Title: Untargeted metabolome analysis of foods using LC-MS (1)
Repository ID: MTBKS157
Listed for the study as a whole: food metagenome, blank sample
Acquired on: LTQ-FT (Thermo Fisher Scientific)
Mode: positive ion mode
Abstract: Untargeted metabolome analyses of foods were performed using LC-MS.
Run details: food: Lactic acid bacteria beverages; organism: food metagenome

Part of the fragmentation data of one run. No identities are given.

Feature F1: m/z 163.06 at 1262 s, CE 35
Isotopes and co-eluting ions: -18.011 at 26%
strong (>30%): 144.8322 116.9582 134.9059
medium (5-30%): 126.8592 96.9580 102.8530 84.9091
weak (<5%): 98.9211 90.9009 106.9565

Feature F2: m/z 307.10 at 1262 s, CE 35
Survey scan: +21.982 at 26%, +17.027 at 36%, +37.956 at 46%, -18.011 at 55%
strong (>30%): 289.0844
medium (5-30%): 271.2360 126.8571 180.9244 298.1961 144.8967 281.1009 198.9335 200.8580 276.8717 279.1100 253.0337
weak (<5%): 261.1030 283.7236 235.1664 216.9821 194.9667 225.1824 205.0846 183.2100 152.8725 272.1383

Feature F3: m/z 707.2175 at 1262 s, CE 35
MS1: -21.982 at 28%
strong (>30%): 365.2556
medium (5-30%): 592.5688 635.4647 432.5133 581.1429
weak (<5%): 653.5883

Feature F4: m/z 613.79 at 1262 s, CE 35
strong (>30%): 523.0416 433.0085 576.9049 595.6823 523.8043 509.3882 539.4759
medium (5-30%): 391.3004 446.9168 459.3229 568.7617 577.9661 299.1598 602.1500 558.4836 451.1428 480.3951

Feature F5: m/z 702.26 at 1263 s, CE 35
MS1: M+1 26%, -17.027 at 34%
strong (>30%): 522.2363 612.2859 539.8234 583.8778 605.4684
medium (5-30%): 568.7734 342.2440 434.0243 692.7291 538.4431

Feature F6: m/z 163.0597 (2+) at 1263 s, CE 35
strong (>30%): 144.8257 116.9823 134.7851
medium (5-30%): 126.9510 114.9068 96.9768 102.9706
weak (<5%): 98.9601 84.9178 106.9637 90.8845

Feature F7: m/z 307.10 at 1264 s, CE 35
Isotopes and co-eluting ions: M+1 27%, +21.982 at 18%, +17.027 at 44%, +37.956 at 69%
strong (>30%): 289.0214
medium (5-30%): 261.0100 271.1065 240.7531 229.0675 145.0240 246.8321 259.0733
weak (<5%): 181.1588 162.8776 242.9041 199.0002 279.0760 274.9285 193.1677 202.0306 205.1513 126.9456 216.9985 172.8435 290.1126 144.1847

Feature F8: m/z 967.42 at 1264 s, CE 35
strong (>30%): 949.9310 882.5236

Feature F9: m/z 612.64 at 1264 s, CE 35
strong (>30%): 552.7635 594.3578 433.3212 454.2056 451.4117
medium (5-30%): 568.9443 336.1666 342.1066 559.2737 571.0936 495.2363 575.7903 354.3505

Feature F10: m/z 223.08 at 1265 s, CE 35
strong (>30%): 204.9075 176.9401
medium (5-30%): 186.8919 162.9562 194.9892 207.0837 193.0577 156.9314 158.9995
weak (<5%): 179.0834 181.0309 96.9862 169.0799 180.1720 175.0656 149.0502 126.9485 151.1219 160.9687 205.8605 165.9624 167.0654

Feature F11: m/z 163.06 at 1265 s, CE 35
strong (>30%): 144.9012 116.9683 134.9408
medium (5-30%): 126.8529 114.9345 96.8569
weak (<5%): 84.9425 106.9877 90.8914

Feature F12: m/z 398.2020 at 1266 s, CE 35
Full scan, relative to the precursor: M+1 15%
strong (>30%): 380.2556
medium (5-30%): 195.1143 381.3271
weak (<5%): 306.2524 308.3036 384.7070 237.2296 166.9964

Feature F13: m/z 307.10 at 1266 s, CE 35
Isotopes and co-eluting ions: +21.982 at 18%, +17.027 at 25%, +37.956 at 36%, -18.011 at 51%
strong (>30%): 288.9054 271.0119
medium (5-30%): 261.0273 243.1386 144.9104 162.9205 259.1274 241.0533 253.1537 126.8274 229.1990 234.9938 247.1081 163.9668 210.9085 277.0448
weak (<5%): 265.2746 198.9521 279.0706 164.9393 213.0809 272.0218

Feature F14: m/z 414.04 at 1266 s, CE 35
strong (>30%): 324.0634 395.3676 396.1683
medium (5-30%): 404.9625 294.1497 354.1220
weak (<5%): 284.2979 397.2546 253.1433 378.0222 239.1362 367.1138 366.1591 249.1349

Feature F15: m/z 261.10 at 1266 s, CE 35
strong (>30%): 242.9654
medium (5-30%): 225.0986 215.1202 207.1729 219.0111 233.1477 212.9822 196.9801
weak (<5%): 183.0895 177.1369 231.1932 194.9742 219.7878 179.0785 147.8884 200.9151 146.8665 198.9307 173.1407 165.0929 226.0203 187.0075

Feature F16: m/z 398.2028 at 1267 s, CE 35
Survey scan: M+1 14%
strong (>30%): 380.2323
medium (5-30%): 195.1342 381.3274
weak (<5%): 306.3311

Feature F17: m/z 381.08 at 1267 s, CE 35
strong (>30%): 306.2525 363.2857 335.0142 315.2821 264.9862 167.1198 360.3763
medium (5-30%): 218.8831 308.1084 195.1388 319.1298 289.2588 344.3766 327.3015 145.0339 336.3926

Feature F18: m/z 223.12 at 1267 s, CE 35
strong (>30%): 204.9568 176.9087 186.9499
medium (5-30%): 162.9125 195.0682 159.1883 180.8908 144.9001 139.1109 206.0224
weak (<5%): 151.1155 193.0992 156.0006 134.9483 179.0290 143.0861 71.0803 110.9707

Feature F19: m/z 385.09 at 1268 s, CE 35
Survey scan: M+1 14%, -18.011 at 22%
strong (>30%): 367.0778 349.0308 295.0049 324.9620
medium (5-30%): 276.9038 336.8062 306.8901 264.9894
weak (<5%): 330.8788 376.4580 259.0635 300.9828 318.9868 339.1593 368.2405 257.8558 222.9097 241.0900 289.0208 342.0018

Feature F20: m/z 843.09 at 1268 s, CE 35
strong (>30%): 428.4114 739.1782 339.7104

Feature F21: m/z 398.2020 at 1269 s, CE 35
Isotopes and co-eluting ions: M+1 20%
strong (>30%): 380.2610
medium (5-30%): 195.1357 381.3392
weak (<5%): 194.0450

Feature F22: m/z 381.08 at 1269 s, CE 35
strong (>30%): 363.1461 362.1417
medium (5-30%): 306.3135 219.2192 345.2192 372.3012 201.0999 264.9973 195.2475 350.7609 369.4212 334.7693 327.2229 303.0076 211.1423 307.0404 293.1480 319.1102 326.1919 233.1526
weak (<5%): 245.8871 339.0059

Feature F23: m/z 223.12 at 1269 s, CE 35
strong (>30%): 204.9215 176.9843
medium (5-30%): 187.0132 162.9211 159.0551 195.1067 193.0604 180.9756 207.1016
weak (<5%): 96.8806 169.0599 144.9726 206.0698 150.9646 174.9403 197.0151

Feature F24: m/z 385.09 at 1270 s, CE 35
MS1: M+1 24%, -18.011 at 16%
strong (>30%): 367.1443 295.0253 349.1523 325.0684 277.0467
medium (5-30%): 366.3490 306.9910 336.9109 259.0122 330.9216
weak (<5%): 265.0341 376.6739 373.4536 246.9209 301.3536 335.3781 288.8286 318.9233 300.7357 222.9179 368.0973 267.8924

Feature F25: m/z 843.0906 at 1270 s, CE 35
strong (>30%): 626.9385 644.2753 442.1132 600.4763 824.5833 533.2098
medium (5-30%): 661.0296

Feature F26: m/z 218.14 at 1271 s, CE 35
strong (>30%): 159.0437 84.9167
medium (5-30%): 200.0532 201.0418
weak (<5%): 144.1143 170.0925

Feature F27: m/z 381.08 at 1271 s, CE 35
strong (>30%): 363.2793 291.2386 306.2493
medium (5-30%): 195.1643 344.3525 371.2840 201.0542 334.3837 351.0528 353.0955 339.9689 336.1264 345.1204 307.3386 309.0643 286.2837 271.3381 317.1689 165.1262 269.2960 109.9438 294.1922

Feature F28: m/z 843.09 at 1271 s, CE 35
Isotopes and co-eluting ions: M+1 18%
strong (>30%): 801.2969 783.1046 628.1784 300.3496 591.5554 609.0873 763.2498
medium (5-30%): 651.0754 762.5201

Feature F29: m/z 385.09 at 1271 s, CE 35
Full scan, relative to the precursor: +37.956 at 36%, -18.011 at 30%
strong (>30%): 367.0080 294.9483
medium (5-30%): 325.0893 349.1505 276.9323 337.1252 306.9105 376.1918 259.0969
weak (<5%): 288.9514 264.9847 373.7215 301.0529 319.0724 246.8872 355.0798 376.9266 331.1101 369.2393 352.9287 283.0358 313.0684

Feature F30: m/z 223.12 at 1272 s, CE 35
strong (>30%): 204.9313 176.8879 186.8474
medium (5-30%): 162.9241 195.1667 168.8925 181.1172 158.8073 207.0339
weak (<5%): 178.8248 193.9112 144.8668 139.0769 180.2315 148.9591 98.9635 165.0116 174.9799 206.1864 153.0661 187.9428
